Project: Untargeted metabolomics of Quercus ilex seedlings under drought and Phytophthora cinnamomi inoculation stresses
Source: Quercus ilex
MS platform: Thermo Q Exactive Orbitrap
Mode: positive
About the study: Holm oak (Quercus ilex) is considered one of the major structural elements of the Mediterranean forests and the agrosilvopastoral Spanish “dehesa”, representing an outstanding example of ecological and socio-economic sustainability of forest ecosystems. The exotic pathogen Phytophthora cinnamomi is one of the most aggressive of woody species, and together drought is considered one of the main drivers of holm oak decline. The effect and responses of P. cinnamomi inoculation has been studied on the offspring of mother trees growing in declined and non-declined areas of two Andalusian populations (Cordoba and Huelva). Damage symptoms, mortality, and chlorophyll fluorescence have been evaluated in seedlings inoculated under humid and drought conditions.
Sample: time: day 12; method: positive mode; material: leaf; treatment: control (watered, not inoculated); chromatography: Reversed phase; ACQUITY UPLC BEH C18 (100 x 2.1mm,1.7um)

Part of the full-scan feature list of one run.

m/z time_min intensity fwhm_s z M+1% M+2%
482.092 4.76 1.1e6 4 - - -
441.196 4.76 1.1e6 3 - - -
444.207 4.76 1.0e6 5 - - -
390.115 4.78 7.5e6 3 1 16 -
206.081 4.78 6.7e6 3 1 11 -
385.160 4.78 5.5e6 3 - - -
425.191 4.78 2.7e6 3 - - -
507.204 4.78 1.9e6 4 - - -
371.167 4.78 1.8e6 5 - - -
507.240 4.79 2.2e6 3 - - -
369.151 4.79 2.0e6 3 - - -
263.089 4.79 1.9e6 3 - - -
223.096 4.79 1.5e6 4 - - -
311.148 4.79 1.4e6 4 - - -
329.159 4.79 1.4e6 4 - - -
241.107 4.79 1.1e6 3 - - -
401.159 4.80 3.3e6 3 - - -
475.214 4.80 2.9e6 3 - - -
375.162 4.80 2.0e6 3 - - -
163.039 4.80 1.9e6 4 - - -
390.139 4.82 6.8e6 3 1 16 -
355.102 4.82 3.7e6 3 - - -
315.071 4.82 1.9e6 4 - - -
407.144 4.82 1.7e6 3 - - -
334.222 4.82 1.4e6 3 - - -
290.232 4.82 1.1e6 3 - - -
453.196 4.83 5.7e6 3 1 20 -
373.112 4.83 4.8e6 3 - - -
255.080 4.83 4.3e6 3 2 22 -
335.133 4.83 3.1e6 4 - - -
516.264 4.83 2.5e6 3 - - -
145.086 4.83 1.9e6 4 - - -
452.359 4.83 1.5e6 3 - - -
241.143 4.83 1.4e6 4 - - -
501.173 4.83 1.4e6 3 - - -
509.163 4.83 1.2e6 4 - - -
239.089 4.83 1.1e6 5 - - -
496.217 4.83 1.0e6 3 - - -
151.111 4.84 7.1e6 4 1 11 -
443.097 4.84 5.0e6 3 1 21 -
169.122 4.84 5.0e6 4 1 10 -
123.117 4.84 4.2e6 4 - - -
133.101 4.84 3.7e6 4 - - -
175.148 4.84 3.2e6 4 1 15 -
197.117 4.84 2.9e6 3 - - -
195.100 4.84 1.6e6 5 - - -
419.152 4.84 1.6e6 2 - - -
204.159 4.84 1.5e6 6 - - -
232.190 4.84 1.4e6 4 - - -
531.183 4.84 1.3e6 4 - - -
239.127 4.84 1.2e6 4 - - -
273.075 4.84 1.1e6 3 - - -
498.364 4.86 3.6e6 2 - - -
193.158 4.86 2.6e6 6 1 17 -
233.078 4.86 2.6e6 3 - - -
417.172 4.86 2.1e6 6 1 18 -
413.213 4.86 1.6e6 4 - - -
412.217 4.86 1.5e6 5 - - -
422.107 4.87 4.8e6 3 1 20 -
462.196 4.87 4.8e6 2 - - -
131.049 4.87 3.0e6 9 - - -
549.193 4.87 2.7e6 5 1 28 -
427.159 4.87 1.8e6 3 - - -
545.183 4.87 1.7e6 4 - - -
521.183 4.87 1.6e6 3 - - -
267.086 4.87 1.0e6 4 - - -
225.148 4.88 9.7e6 4 1 13 -
107.085 4.88 5.3e6 5 1 10 -
161.132 4.88 3.0e6 3 - - -
431.097 4.88 2.8e6 3 - - -
252.086 4.88 2.7e6 3 - - -
227.127 4.88 2.4e6 4 - - -
123.080 4.88 2.3e6 4 - - -
411.162 4.88 1.9e6 3 - - -
153.091 4.88 1.8e6 4 - - -
101.060 4.88 1.6e6 4 - - -
147.117 4.88 1.5e6 4 - - -
497.162 4.88 1.2e6 3 - - -
105.070 4.88 1.1e6 7 - - -
274.068 4.88 9.9e5 3 - - -
207.062 4.90 4.5e6 4 - - -
411.199 4.90 3.0e6 3 - - -
219.101 4.90 2.6e6 4 - - -
429.209 4.90 2.0e6 4 - - -
394.231 4.90 1.7e6 3 - - -
193.049 4.90 1.6e6 4 - - -
247.117 4.90 1.2e6 4 - - -
171.138 4.90 1.2e6 7 - - -
441.196 4.90 1.1e6 3 - - -
193.086 4.91 6.9e6 7 1 12 -
409.110 4.91 5.9e6 3 1 18 -
404.154 4.91 4.9e6 3 1 18 -
129.054 4.91 3.2e6 25 - - -
435.128 4.91 3.2e6 3 - - -
369.117 4.91 2.9e6 3 - - -
593.164 4.91 2.8e6 3 - - -
579.204 4.91 2.2e6 5 1 30 -
387.162 4.91 1.6e6 5 - - -
406.112 4.91 1.5e6 3 - - -
195.138 4.91 1.1e6 3 - - -
400.217 4.91 9.9e5 3 - - -
439.157 4.93 4.2e6 6 1 23 -
434.201 4.93 3.3e6 4 1 20 -
347.148 4.93 3.3e6 3 1 23 -
473.198 4.93 2.8e6 4 1 21 -
361.164 4.93 2.6e6 3 - - -
184.096 4.93 2.3e6 5 - - -
371.167 4.93 2.3e6 15 1 17 -
561.193 4.93 1.8e6 3 - - -
135.117 4.94 5.2e6 7 1 10 -
211.130 4.94 4.7e6 5 1 10 -
531.183 4.94 2.1e6 3 - - -
331.153 4.94 2.0e6 3 - - -
225.109 4.94 1.7e6 4 - - -
526.228 4.94 1.4e6 5 - - -
541.225 4.94 1.0e6 3 - - -
249.112 4.95 9.0e6 3 1 14 -
292.230 4.95 3.4e6 3 2 33 -
223.094 4.95 2.2e6 4 - - -
583.453 4.95 2.0e6 2 - - -
265.141 4.95 1.9e6 6 - - -
605.220 4.95 1.8e6 3 1 23 -
239.089 4.95 1.6e6 4 - - -
267.122 4.95 1.4e6 3 - - -
477.173 4.95 1.2e6 3 - - -
217.107 4.95 1.2e6 3 - - -
600.264 4.95 1.1e6 3 - - -
107.049 4.97 8.3e6 3 - - -
189.088 4.97 6.5e6 3 - - -
193.158 4.97 6.4e6 3 - - -
413.214 4.97 5.7e6 3 1 21 -
303.133 4.97 3.6e6 3 - - -
175.148 4.97 2.6e6 3 - - -
305.065 4.97 2.3e6 4 - - -
227.164 4.97 2.3e6 5 - - -
437.235 4.97 1.7e6 2 - - -
199.060 4.97 1.1e6 3 - - -
209.153 4.98 7.4e6 4 1 12 -
307.115 4.98 6.8e6 3 1 17 -
195.101 4.98 4.6e6 3 - - -
167.070 4.98 4.3e6 6 1 10 -
211.096 4.98 4.0e6 3 1 12 -
249.146 4.98 2.2e6 3 - - -
147.044 4.98 2.0e6 6 - - -
212.104 4.98 1.9e6 3 - - -
285.133 4.98 1.8e6 4 - - -
233.078 4.98 1.6e6 3 - - -
319.117 4.98 1.5e6 3 - - -
267.156 4.98 1.5e6 3 - - -
422.144 4.98 1.5e6 3 - - -
258.170 4.98 1.2e6 3 - - -
311.194 4.99 2.4e6 3 - - -
471.353 4.99 2.0e6 3 - - -
257.185 4.99 1.8e6 3 - - -
165.054 4.99 1.6e6 4 - - -
577.188 4.99 1.3e6 4 1 29 -
141.091 4.99 1.3e6 6 - - -
355.172 4.99 1.2e6 4 - - -
167.106 5.01 6.9e6 7 1 10 -
114.091 5.01 5.5e6 3 - - -
365.134 5.01 4.0e6 3 - - -
359.169 5.01 3.1e6 3 1 19 15
181.086 5.01 2.7e6 4 - - -
260.233 5.01 2.1e6 3 - - -
526.249 5.01 1.9e6 4 - - -
131.010 5.01 1.8e6 93 - - -
93.070 5.01 1.1e6 4 - - -
433.131 5.02 7.6e6 3 1 18 40
123.117 5.02 7.4e6 4 1 10 -
133.101 5.02 7.0e6 5 1 11 -
227.125 5.02 6.3e6 3 - - -
109.101 5.02 6.3e6 9 1 7 -
187.133 5.02 5.0e6 3 1 10 -
395.131 5.02 3.3e6 4 - - -
369.151 5.02 2.0e6 4 - - -
311.148 5.02 1.8e6 5 - - -
271.085 5.02 1.6e6 4 - - -
428.176 5.02 1.5e6 3 - - -
179.106 5.02 1.5e6 5 - - -
329.159 5.02 1.3e6 6 1 21 -
127.112 5.02 1.0e6 14 - - -
335.123 5.02 1.0e6 3 - - -
257.102 5.03 6.2e6 10 1 13 -
219.099 5.03 6.1e6 4 - - -
297.094 5.03 3.9e6 11 1 13 -
210.110 5.03 3.7e6 3 - - -
414.196 5.03 3.4e6 3 - - -
170.117 5.03 2.9e6 3 - - -
242.175 5.03 2.9e6 3 - - -
359.075 5.03 2.6e6 4 - - -
477.230 5.03 1.8e6 5 - - -
373.146 5.03 1.6e6 6 1 20 -
188.128 5.03 1.5e6 3 - - -
397.170 5.03 1.4e6 3 - - -
537.168 5.03 1.1e6 3 - - -
317.113 5.03 1.1e6 3 - - -
425.141 5.05 8.0e6 3 1 20 -
185.117 5.05 7.2e6 4 1 12 -
225.109 5.05 6.2e6 3 - - -
437.141 5.05 1.7e6 3 - - -
